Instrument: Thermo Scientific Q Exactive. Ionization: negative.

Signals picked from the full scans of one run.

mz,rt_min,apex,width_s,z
74.024,6.72,2.6e5,36,-
205.072,6.72,1.4e5,44,-
99.028,6.72,4.5e4,14,-
187.109,6.72,3.6e4,8,-
187.061,6.73,9.8e4,45,-
254.034,6.73,3.8e4,5,-
123.858,6.74,1.1e5,11,-
86.025,6.74,1.0e5,13,-
157.050,6.74,9.2e4,185,-
321.087,6.74,8.7e4,16,-
348.087,6.74,8.4e4,7,-
167.851,6.74,7.2e4,77,-
410.061,6.74,4.9e4,13,-
169.849,6.75,1.0e5,43,-
173.082,6.75,9.3e4,46,-
350.040,6.75,7.4e4,13,-
304.061,6.75,6.7e4,10,-
432.043,6.75,3.5e4,13,-
272.089,6.76,7.6e4,11,-
219.087,6.76,6.6e4,38,-
398.120,6.76,6.4e4,14,-
143.035,6.77,4.4e4,181,-
237.084,6.77,3.4e4,11,-
123.946,6.78,1.2e5,7,-
125.945,6.78,8.9e4,5,-
83.049,6.78,5.3e4,46,-
263.113,6.78,3.4e4,21,-
83.001,6.82,4.7e4,6,-
267.066,6.82,3.4e4,9,-
140.963,6.83,3.4e5,4,-
105.039,6.83,3.3e4,7,-
256.091,6.84,6.0e4,16,-
88.988,6.85,6.1e4,32,-
141.071,6.91,3.0e5,4,-
273.053,6.91,1.6e5,7,-
207.081,6.91,9.8e4,7,-
187.109,6.91,6.6e4,10,-
355.056,6.91,4.2e4,7,-
217.072,6.92,5.2e4,26,-
394.135,6.92,3.4e4,10,-
140.963,6.93,3.6e5,11,-
141.071,6.94,3.7e5,13,-
202.072,6.95,3.6e4,7,-
122.976,6.96,4.4e4,13,-
140.963,6.97,3.1e5,4,-
152.002,6.97,1.3e5,12,-
189.077,6.97,5.5e4,64,-
182.922,7.00,3.2e4,10,-
104.021,7.01,1.4e5,102,-
119.976,7.01,1.3e5,19,-
320.092,7.04,2.3e5,12,-
87.045,7.04,9.2e4,55,-
131.035,7.05,3.6e5,50,1
296.052,7.05,7.7e4,16,-
144.066,7.06,2.0e5,7,-
160.061,7.07,1.6e5,13,-
170.046,7.07,8.1e4,7,-
347.103,7.08,3.3e5,10,1
215.052,7.08,1.0e5,21,-
105.017,7.09,3.0e5,110,-
404.105,7.09,6.3e4,22,-
161.045,7.10,3.6e5,47,-
140.963,7.10,3.3e5,5,-
402.133,7.10,1.3e5,21,1
182.922,7.11,3.6e4,11,-
140.964,7.13,3.4e5,5,-
341.109,7.13,2.2e5,21,-
483.133,7.13,5.1e4,18,-
242.052,7.13,4.2e4,20,-
301.217,7.14,3.4e4,122,-
122.025,7.16,2.1e5,36,-
148.052,7.17,4.8e4,13,-
141.071,7.18,3.5e5,5,-
156.998,7.18,6.6e4,115,-
125.855,7.18,5.1e4,6,-
199.055,7.18,4.9e4,13,-
193.035,7.19,2.2e5,14,-
99.009,7.19,1.5e5,11,-
212.093,7.21,1.2e5,7,-
148.052,7.21,6.6e4,3,-
129.019,7.22,2.8e5,57,1
167.018,7.22,4.6e4,31,-
140.963,7.23,3.4e5,5,1
141.070,7.27,3.3e5,4,-
83.049,7.27,5.2e4,27,-
140.963,7.28,2.6e5,4,-
413.123,7.30,5.3e4,11,-
141.071,7.32,3.2e5,4,-
206.058,7.32,4.3e4,11,-
140.964,7.36,3.4e5,5,1
141.071,7.37,3.4e5,11,-
123.858,7.37,8.6e4,16,-
125.855,7.37,6.5e4,17,-
94.030,7.43,1.2e5,13,-
123.946,7.43,8.5e4,20,-
125.945,7.43,6.5e4,34,-
182.009,7.44,1.1e5,8,-
74.024,7.45,1.2e5,4,-
148.050,7.45,7.7e4,10,-
290.023,7.45,4.5e4,19,-
231.023,7.46,1.2e5,10,-
144.030,7.46,3.3e4,17,-
250.031,7.47,1.9e5,17,1
228.049,7.47,1.6e5,13,-
133.064,7.48,1.7e5,5,-
149.056,7.48,1.4e5,10,-
288.120,7.48,8.6e4,10,-
315.081,7.48,7.6e4,6,-
337.063,7.48,5.3e4,6,-
332.034,7.48,5.2e4,17,-
359.045,7.48,5.0e4,7,-
304.115,7.48,3.8e4,13,-
403.556,7.49,8.2e4,8,-
83.001,7.49,4.9e4,17,-
497.093,7.50,5.5e4,11,-
519.075,7.50,4.4e4,10,-
206.942,7.50,3.5e4,128,-
147.043,7.50,3.2e4,11,-
74.024,7.53,1.4e5,14,-
100.032,7.53,1.1e5,11,-
173.057,7.54,7.8e4,10,-
141.070,7.55,3.4e5,11,-
117.010,7.55,5.1e4,6,-
98.056,7.55,3.8e4,16,-
307.074,7.59,9.0e4,12,-
95.952,7.59,8.9e4,21,-
344.032,7.59,4.3e4,17,-
305.056,7.59,3.6e4,17,-
413.170,7.59,3.4e4,21,-
140.964,7.60,2.5e5,6,-
350.040,7.60,2.0e5,19,1
307.075,7.60,7.8e4,17,-
159.011,7.60,5.9e4,11,-
657.124,7.60,5.6e4,8,-
679.106,7.60,5.4e4,11,-
141.055,7.60,4.4e4,107,-
224.068,7.60,4.2e4,18,-
217.992,7.60,3.9e4,11,-
254.078,7.60,3.2e4,12,-
272.089,7.61,2.2e5,14,1
279.035,7.61,8.7e4,10,-
635.142,7.61,6.6e4,10,-
235.991,7.61,6.0e4,10,-
305.045,7.61,4.9e4,13,-
335.171,7.61,3.5e4,22,-
430.390,7.61,3.4e4,91,-
236.988,7.62,2.5e5,10,-
118.014,7.62,1.8e5,12,-
321.087,7.62,1.6e5,21,1
304.061,7.62,1.3e5,15,-
613.160,7.62,6.0e4,8,-
333.155,7.62,3.8e4,102,-
71.013,7.63,3.0e5,14,-
288.066,7.63,4.1e4,18,-
125.950,7.63,3.5e4,19,-
276.029,7.63,3.3e4,18,-
72.993,7.64,1.5e5,16,-
135.973,7.64,3.7e4,11,-
140.963,7.65,3.3e5,9,1
133.064,7.65,2.8e5,3,-
305.904,7.65,1.0e5,8,-
100.004,7.65,8.2e4,42,-
83.001,7.65,5.1e4,28,-
111.947,7.65,4.2e4,18,-
182.988,7.66,3.7e5,198,-
410.061,7.66,1.0e5,18,1
243.010,7.66,4.8e4,162,-
181.135,7.66,4.7e4,143,-
372.022,7.66,4.7e4,21,-
404.044,7.66,4.2e4,13,-
138.029,7.66,3.4e4,11,-
114.936,7.67,3.8e5,2,-
330.054,7.67,4.1e4,16,-
79.957,7.68,1.3e5,34,-
123.947,7.68,6.0e4,9,-
281.249,7.68,4.1e4,123,-
432.043,7.69,6.8e4,22,-
140.964,7.70,1.9e5,4,-
410.563,7.70,3.9e4,8,-
133.064,7.72,1.7e5,6,-
125.946,7.73,4.7e4,8,-
247.971,7.73,3.2e4,17,-
88.040,7.75,1.0e5,40,-
135.040,7.77,5.6e4,22,-
133.033,7.77,4.1e4,11,-
98.956,7.79,6.7e4,19,-
141.071,7.80,3.2e5,11,-
123.946,7.81,7.2e4,19,-
125.945,7.81,5.4e4,30,-
267.066,7.82,3.6e4,7,-
214.833,7.83,1.4e5,47,-
123.858,7.88,7.1e4,6,-
182.043,7.90,4.7e4,13,-
133.064,7.92,5.8e4,5,-
123.947,7.92,5.7e4,5,-
105.955,7.92,4.9e4,13,-
142.051,7.92,4.5e4,40,-
112.041,7.93,8.8e4,129,-
148.906,7.94,2.9e5,56,-
140.964,7.94,2.8e5,3,-
